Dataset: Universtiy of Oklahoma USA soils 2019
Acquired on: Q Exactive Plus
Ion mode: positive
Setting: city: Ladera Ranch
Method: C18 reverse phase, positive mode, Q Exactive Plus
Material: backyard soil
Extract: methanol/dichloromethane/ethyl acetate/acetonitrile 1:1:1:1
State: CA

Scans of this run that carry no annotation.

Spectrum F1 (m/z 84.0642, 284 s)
56.050: 100

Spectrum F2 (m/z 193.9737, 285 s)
58.066: 28
107.049: 19
135.044: 100

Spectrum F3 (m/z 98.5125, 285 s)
56.965: 100

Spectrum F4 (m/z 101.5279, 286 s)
56.965: 100
70.013: 17
79.018: 51
88.023: 17

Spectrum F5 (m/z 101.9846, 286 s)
56.965: 100
70.013: 14
79.018: 49
88.023: 22

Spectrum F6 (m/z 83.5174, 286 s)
56.050: 100
72.501: 68

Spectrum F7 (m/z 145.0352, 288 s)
60.987: 5
78.998: 7
97.008: 11
121.966: 5
122.019: 100
145.035: 12

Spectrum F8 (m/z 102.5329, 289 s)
56.965: 100
70.013: 12
79.018: 37
88.023: 20

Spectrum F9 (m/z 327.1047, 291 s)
60.050: 2
63.890: 2
80.079: 2
81.071: 2
84.960: 2
220.003: 2
234.934: 8
244.918: 3
251.088: 3
252.944: 7
262.928: 39
273.826: 2
280.939: 13
283.115: 36
285.944: 8
327.104: 100

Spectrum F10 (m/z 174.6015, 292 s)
56.965: 14
58.961: 18
72.938: 7
84.960: 100
92.950: 39
99.003: 12
99.987: 19
102.970: 19
110.960: 8
113.964: 21
117.998: 9
122.019: 26
123.023: 9
125.986: 10
133.007: 7
141.958: 16
143.997: 9
148.088: 9
150.014: 11
151.018: 16
159.969: 11
163.093: 15

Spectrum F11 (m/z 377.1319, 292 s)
292.905: 13
294.899: 28
298.921: 4
310.914: 13
312.910: 81
330.920: 18
335.927: 17
349.097: 3
353.937: 4
377.131: 100

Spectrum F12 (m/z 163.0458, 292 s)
80.945: 6
105.034: 6
116.966: 14
122.019: 7
138.034: 8
139.982: 21
140.030: 100
163.046: 54

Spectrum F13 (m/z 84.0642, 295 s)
56.050: 100

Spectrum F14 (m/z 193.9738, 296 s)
58.066: 27
107.049: 19
135.044: 100

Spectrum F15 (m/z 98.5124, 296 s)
56.965: 100

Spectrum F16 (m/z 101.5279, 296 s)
56.965: 100
70.013: 17
79.018: 50
88.023: 16

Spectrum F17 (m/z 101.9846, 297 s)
56.965: 100
70.013: 11
79.018: 50
88.024: 23

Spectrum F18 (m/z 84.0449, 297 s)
56.050: 19
84.045: 100

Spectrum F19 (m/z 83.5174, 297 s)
55.055: 25
56.050: 100
62.989: 21

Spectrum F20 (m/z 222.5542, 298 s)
56.965: 16
97.991: 6
158.969: 7
174.985: 5
176.980: 100
181.986: 9
194.991: 13
199.996: 80

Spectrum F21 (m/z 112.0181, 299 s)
56.965: 51
61.040: 30
68.008: 41
70.942: 11
77.013: 100
86.018: 24
89.002: 73
98.007: 69
102.931: 5

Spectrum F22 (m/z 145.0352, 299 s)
60.987: 4
78.998: 6
97.008: 10
121.966: 6
122.019: 100
145.035: 12

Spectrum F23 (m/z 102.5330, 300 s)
56.965: 100
70.013: 10
79.018: 44
88.023: 18

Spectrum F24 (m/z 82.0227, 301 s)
56.965: 100
67.510: 13
70.553: 16

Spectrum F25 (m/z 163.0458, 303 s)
80.946: 5
84.960: 5
105.034: 5
116.966: 9
122.019: 7
138.034: 9
139.982: 19
140.030: 100
163.046: 57

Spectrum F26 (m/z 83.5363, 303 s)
56.050: 29
65.852: 17
70.898: 100
78.523: 18

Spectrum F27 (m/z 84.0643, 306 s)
56.050: 100

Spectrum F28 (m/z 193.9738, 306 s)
58.066: 24
107.049: 18
135.044: 100

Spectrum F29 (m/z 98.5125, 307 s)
56.965: 100

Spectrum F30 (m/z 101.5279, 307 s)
56.965: 100
70.013: 16
79.018: 51
88.024: 16
